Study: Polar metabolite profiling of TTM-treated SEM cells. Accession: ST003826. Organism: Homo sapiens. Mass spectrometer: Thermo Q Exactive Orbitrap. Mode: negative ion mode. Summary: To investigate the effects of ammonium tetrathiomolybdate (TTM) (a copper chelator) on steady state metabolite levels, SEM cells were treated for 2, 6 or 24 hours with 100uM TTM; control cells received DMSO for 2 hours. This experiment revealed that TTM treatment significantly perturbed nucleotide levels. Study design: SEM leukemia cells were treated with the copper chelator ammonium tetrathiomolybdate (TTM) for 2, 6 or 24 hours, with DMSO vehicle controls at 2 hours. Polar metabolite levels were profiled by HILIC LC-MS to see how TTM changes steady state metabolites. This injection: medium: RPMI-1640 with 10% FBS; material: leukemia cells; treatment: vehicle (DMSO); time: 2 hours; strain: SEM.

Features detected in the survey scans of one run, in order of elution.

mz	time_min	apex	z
283.264	6.34	7.0e5	-
172.025	6.36	1.6e6	-
171.004	6.36	4.9e5	-
689.026	6.42	1.4e6	1
475.001	6.42	4.8e5	-
213.981	6.44	4.0e5	-
154.981	6.44	2.4e5	-
327.057	6.46	6.7e5	-
121.029	6.48	1.9e6	-
568.982	6.48	1.8e6	-
828.894	6.48	9.6e5	-
369.013	6.48	8.1e5	-
316.039	6.48	7.3e5	-
277.008	6.48	6.8e5	-
129.092	6.48	5.8e5	-
288.044	6.48	5.1e5	-
334.045	6.50	1.1e6	-
153.991	6.50	9.5e5	-
270.101	6.50	4.1e5	-
155.009	6.52	1.9e6	-
659.014	6.52	1.8e6	1
215.056	6.52	1.6e6	-
112.012	6.52	3.9e5	-
101.024	6.54	2.6e6	-
760.966	6.54	2.0e6	1
537.008	6.54	1.4e6	-
127.003	6.54	7.9e5	-
217.020	6.54	7.8e5	-
173.000	6.54	5.1e5	-
319.003	6.54	4.8e5	-
345.026	6.54	4.7e5	-
111.020	6.56	6.5e5	-
123.008	6.56	4.8e5	-
373.058	6.56	4.0e5	-
301.056	6.57	3.4e6	1
435.058	6.57	2.9e6	-
241.020	6.57	1.7e6	-
167.004	6.57	1.3e6	-
150.002	6.57	1.0e6	-
153.992	6.57	9.3e5	-
507.079	6.57	8.0e5	-
403.088	6.57	6.7e5	-
73.029	6.57	6.5e5	-
403.068	6.57	5.4e5	-
255.062	6.57	5.2e5	-
122.024	6.57	5.0e5	-
114.019	6.57	4.8e5	-
292.010	6.57	4.7e5	-
126.019	6.57	4.6e5	-
224.056	6.57	4.5e5	-
464.071	6.57	4.5e5	-
185.045	6.57	4.2e5	-
233.066	6.57	3.7e5	-
586.991	6.57	3.7e5	-
120.999	6.59	2.8e6	-
465.068	6.59	2.7e6	-
165.996	6.59	2.1e6	-
313.056	6.59	2.1e6	-
291.035	6.59	1.8e6	-
329.051	6.59	1.7e6	-
181.991	6.59	1.7e6	-
171.030	6.59	1.7e6	-
273.061	6.59	1.4e6	-
463.089	6.59	1.4e6	-
259.045	6.59	1.2e6	-
379.069	6.59	1.2e6	-
228.051	6.59	1.1e6	-
245.030	6.59	1.0e6	-
290.056	6.59	9.4e5	-
433.079	6.59	8.3e5	-
138.002	6.59	8.1e5	-
197.030	6.59	7.7e5	-
203.056	6.59	7.6e5	-
395.994	6.59	6.8e5	-
315.072	6.59	6.7e5	-
206.067	6.59	6.5e5	-
316.067	6.59	6.0e5	-
495.079	6.59	5.9e5	-
219.014	6.59	5.8e5	-
378.072	6.59	5.2e5	-
183.041	6.59	5.1e5	-
122.007	6.59	5.1e5	-
364.056	6.59	4.9e5	-
270.042	6.59	4.9e5	-
83.014	6.59	4.8e5	-
272.077	6.59	4.6e5	-
728.992	6.59	4.2e5	-
286.056	6.59	4.2e5	-
198.014	6.59	3.7e5	-
220.082	6.59	3.6e5	-
271.064	6.59	3.6e5	-
405.084	6.59	3.3e5	-
157.014	6.59	3.1e5	-
216.978	6.59	3.0e5	-
108.045	6.61	2.3e6	-
205.035	6.61	2.2e6	-
391.069	6.61	2.1e6	-
421.079	6.61	1.5e6	-
395.062	6.61	1.5e6	-
303.071	6.61	1.3e6	-
320.067	6.61	1.2e6	-
234.061	6.61	8.9e5	-
305.068	6.61	7.7e5	-
479.083	6.61	7.7e5	-
232.046	6.61	7.5e5	-
405.067	6.61	7.1e5	-
333.046	6.61	6.9e5	-
183.030	6.61	6.8e5	-
439.035	6.61	6.8e5	-
367.051	6.61	6.1e5	-
141.030	6.61	6.1e5	-
537.089	6.61	5.9e5	-
175.061	6.61	5.8e5	-
242.067	6.61	5.8e5	-
449.074	6.61	5.8e5	-
363.074	6.61	5.7e5	-
279.072	6.61	5.7e5	-
246.066	6.61	5.4e5	-
390.073	6.61	5.0e5	-
357.046	6.61	4.9e5	-
136.040	6.61	4.3e5	-
153.030	6.61	4.3e5	-
123.015	6.61	4.3e5	-
270.061	6.61	4.1e5	-
285.061	6.61	4.1e5	-
212.056	6.61	4.1e5	-
244.046	6.61	3.8e5	-
192.023	6.61	3.4e5	-
333.063	6.61	3.1e5	-
144.030	6.61	3.1e5	-
143.071	6.61	3.0e5	-
219.050	6.63	2.6e6	-
409.079	6.63	1.2e6	-
271.045	6.63	1.2e6	-
217.052	6.63	1.1e6	-
168.030	6.63	1.1e6	-
208.054	6.63	7.7e5	-
124.988	6.63	7.0e5	-
245.066	6.63	6.4e5	-
381.084	6.63	6.0e5	-
227.067	6.63	5.6e5	-
127.040	6.63	5.1e5	-
116.035	6.63	4.9e5	-
379.088	6.63	4.8e5	-
332.062	6.63	4.5e5	-
345.063	6.63	4.1e5	-
173.045	6.63	4.0e5	-
151.040	6.63	3.9e5	-
283.045	6.63	3.6e5	-
284.077	6.63	3.1e5	-
521.095	6.63	3.1e5	-
211.024	6.63	3.0e5	-
407.082	6.63	2.9e5	-
365.090	6.63	2.6e5	-
523.110	6.63	2.5e5	-
328.067	6.63	2.4e5	-
261.042	6.65	1.1e6	-
187.042	6.65	1.1e6	-
127.003	6.65	9.8e5	-
257.967	6.65	6.8e5	-
260.987	6.65	6.4e5	-
240.051	6.65	5.8e5	-
393.084	6.65	5.6e5	-
141.019	6.65	5.0e5	-
137.035	6.65	3.8e5	-
148.994	6.65	3.2e5	-
229.015	6.65	2.9e5	-
298.056	6.65	2.6e5	-
162.040	6.67	3.5e6	-
337.066	6.67	1.7e6	-
319.047	6.67	8.8e5	-
102.019	6.67	6.6e5	-
598.991	6.67	6.3e5	-
493.100	6.67	5.5e5	-
126.986	6.67	4.3e5	-
315.035	6.67	4.2e5	-
451.089	6.67	4.2e5	-
111.045	6.67	3.9e5	-
380.985	6.67	3.8e5	-
445.099	6.67	3.7e5	-
170.046	6.67	3.4e5	-
234.033	6.67	3.2e5	-
125.035	6.67	3.1e5	-
244.973	6.67	2.9e5	-
335.016	6.67	2.9e5	-
475.001	6.67	2.8e5	-
109.040	6.67	2.7e5	-
96.009	6.67	2.6e5	-
187.024	6.69	3.2e6	-
203.019	6.69	2.2e6	-
249.061	6.69	1.3e6	-
289.037	6.69	8.9e5	-
139.003	6.69	8.3e5	-
419.083	6.69	6.1e5	-
243.050	6.69	5.9e5	-
87.045	6.69	5.2e5	-
167.035	6.69	4.3e5	-
88.988	6.69	4.2e5	-
109.029	6.69	3.8e5	-
217.986	6.69	3.7e5	-
158.046	6.69	3.6e5	-
509.094	6.69	3.3e5	-
203.036	6.71	3.3e6	-
172.030	6.71	1.0e6	-
377.072	6.71	9.5e5	-
202.040	6.71	9.5e5	-
156.030	6.71	9.1e5	-
204.051	6.71	6.8e5	-
191.056	6.71	6.5e5	-
112.040	6.71	5.5e5	-
95.014	6.71	5.4e5	-
166.014	6.71	4.3e5	-
301.037	6.71	3.7e5	-
110.024	6.71	3.2e5	-
393.067	6.71	3.1e5	-
259.026	6.71	2.8e5	-
289.056	6.73	2.5e6	-
155.046	6.73	2.4e6	-
198.040	6.73	1.2e6	-
362.041	6.73	8.7e5	-
389.053	6.73	5.6e5	-
361.041	6.73	4.0e5	-
169.050	6.73	2.6e5	-
126.905	6.75	1.8e6	-
115.003	6.75	4.5e5	-
188.028	6.75	3.0e5	-
377.053	6.77	3.1e6	1
463.053	6.77	2.6e6	1
277.037	6.77	2.1e6	-
554.983	6.77	2.0e6	-
419.063	6.77	1.4e6	-
347.042	6.77	1.3e6	-
433.043	6.77	1.1e6	-
505.063	6.77	1.0e6	-
132.030	6.77	9.7e5	-
332.030	6.77	7.3e5	-
376.056	6.77	7.2e5	-
355.051	6.77	6.9e5	-
401.052	6.77	6.8e5	-
389.819	6.77	6.0e5	-
232.054	6.77	5.5e5	-
379.978	6.77	5.3e5	-
387.820	6.77	4.6e5	-
525.008	6.77	4.5e5	-
134.046	6.77	4.4e5	-
418.067	6.77	3.7e5	-
432.046	6.77	3.2e5	-
312.072	6.77	3.1e5	-
369.067	6.77	2.7e5	-
348.093	6.77	2.4e5	-
405.047	6.77	2.3e5	-
330.015	6.79	3.1e6	-
363.037	6.79	2.6e6	1
304.048	6.79	6.9e5	-
462.056	6.79	5.5e5	-
172.991	6.79	4.9e5	-
192.981	6.79	4.8e5	-
332.042	6.79	4.3e5	-
408.095	6.79	4.3e5	-
387.037	6.79	3.0e5	-
246.042	6.79	2.1e5	-
361.057	6.81	1.8e6	-
244.014	6.81	1.4e6	-
72.993	6.81	9.2e5	-
100.985	6.81	3.2e5	-
118.004	6.81	3.2e5	-
161.002	6.81	3.1e5	-
94.030	6.81	3.0e5	-
192.047	6.81	3.0e5	-
303.052	6.81	2.7e5	-
268.046	6.81	2.6e5	-
189.076	6.81	2.2e5	-
162.012	6.83	2.9e6	1
333.027	6.83	2.2e6	1
71.014	6.83	2.0e6	-
275.056	6.83	7.1e5	-
348.062	6.83	5.6e5	-
159.004	6.83	4.0e5	-
317.032	6.83	3.0e5	-
305.032	6.84	3.0e6	1
276.053	6.84	2.7e6	-
349.058	6.84	2.3e6	1
354.067	6.84	1.8e6	-
171.066	6.84	1.4e6	-
159.017	6.84	9.9e5	-
439.073	6.84	7.2e5	-
393.095	6.84	5.6e5	-
216.051	6.84	5.0e5	-
431.063	6.84	5.0e5	-
231.031	6.84	4.9e5	-
417.048	6.84	4.0e5	-
127.076	6.84	3.9e5	-
451.072	6.84	3.1e5	-
200.997	6.84	2.7e5	-
293.087	6.84	2.7e5	-
122.085	6.86	2.0e6	-
189.040	6.86	1.9e6	-
144.030	6.86	9.7e5	-
364.069	6.86	9.2e5	-
304.035	6.86	7.1e5	-
409.062	6.86	6.6e5	-
394.079	6.86	6.3e5	1
237.124	6.86	6.0e5	-
441.088	6.86	5.4e5	-
178.982	6.86	3.8e5	-
335.089	6.86	2.9e5	-
131.035	6.88	2.5e6	-
270.072	6.88	2.4e6	1
116.071	6.88	2.0e6	-
380.100	6.88	7.2e5	-
240.062	6.88	5.6e5	-
392.100	6.88	3.4e5	-
436.077	6.88	2.9e5	-
290.068	6.88	2.7e5	-
360.025	6.88	2.3e5	-
248.973	6.88	2.3e5	-
336.074	6.90	1.4e6	-
221.066	6.90	1.2e6	-
593.958	6.90	1.2e6	-
361.022	6.90	1.1e6	-
161.045	6.90	1.1e6	-
246.030	6.90	9.7e5	-
75.011	6.90	6.3e5	-
350.090	6.90	4.2e5	-
274.480	6.90	3.4e5	-
86.025	6.90	3.4e5	-
331.047	6.90	3.2e5	-
321.018	6.90	2.6e5	-
280.103	6.90	2.5e5	-
464.085	6.90	2.4e5	-
437.074	6.92	7.8e5	-
246.061	6.92	4.6e5	-
239.019	6.92	4.0e5	-
304.067	6.92	3.7e5	-
296.475	6.92	3.5e5	-
245.047	6.92	3.2e5	-
309.082	6.94	1.6e6	1
343.067	6.94	6.1e5	-
334.077	6.94	5.4e5	-
186.040	6.94	4.7e5	-
365.009	6.94	3.6e5	-
169.014	6.94	3.3e5	-
320.079	6.94	3.1e5	-
293.067	6.94	3.0e5	-
151.026	6.94	3.0e5	-
130.051	6.94	2.8e5	-
270.101	6.94	2.6e5	-
99.045	6.94	2.5e5	-
198.004	6.94	2.0e5	-
313.020	6.96	1.2e6	-
337.077	6.96	4.0e5	-
211.024	6.96	3.7e5	-
196.025	6.96	3.6e5	-
397.098	6.96	3.5e5	-
594.961	6.96	3.4e5	-
256.236	6.96	3.1e5	-
393.048	6.96	2.8e5	-
265.045	6.96	2.7e5	-
183.041	6.96	2.4e5	-
142.051	6.98	4.6e5	-
124.040	6.98	4.2e5	-
392.064	6.98	3.8e5	-
346.078	6.98	3.7e5	-
443.104	6.98	3.1e5	-
213.051	6.98	3.0e5	-
307.066	7.00	3.3e6	1
152.995	7.00	1.9e6	-
174.040	7.00	7.0e5	-
254.066	7.00	6.1e5	-
335.078	7.00	5.9e5	-
248.049	7.00	2.8e5	-
109.040	7.00	2.6e5	-
263.077	7.00	2.5e5	-
359.062	7.02	3.3e6	1
87.009	7.02	2.1e6	-
351.073	7.02	1.2e6	-
85.029	7.02	5.3e5	-
391.051	7.02	4.6e5	-
241.035	7.02	4.5e5	-
273.025	7.02	3.9e5	-
272.040	7.02	3.7e5	-
372.970	7.02	3.6e5	-
232.082	7.02	3.2e5	-
358.077	7.02	2.8e5	-
294.993	7.02	2.8e5	-
383.110	7.02	2.7e5	-
278.059	7.02	2.2e5	-
307.047	7.04	3.4e6	-
361.077	7.04	1.2e6	-
363.056	7.04	1.0e6	-
214.035	7.04	8.2e5	-
257.030	7.04	7.9e5	-
221.030	7.04	7.8e5	-
397.025	7.04	7.2e5	-
313.056	7.04	6.5e5	-
318.082	7.04	4.1e5	-
145.050	7.04	4.0e5	-
202.072	7.04	4.0e5	-
220.082	7.04	3.7e5	-
345.082	7.04	3.7e5	-
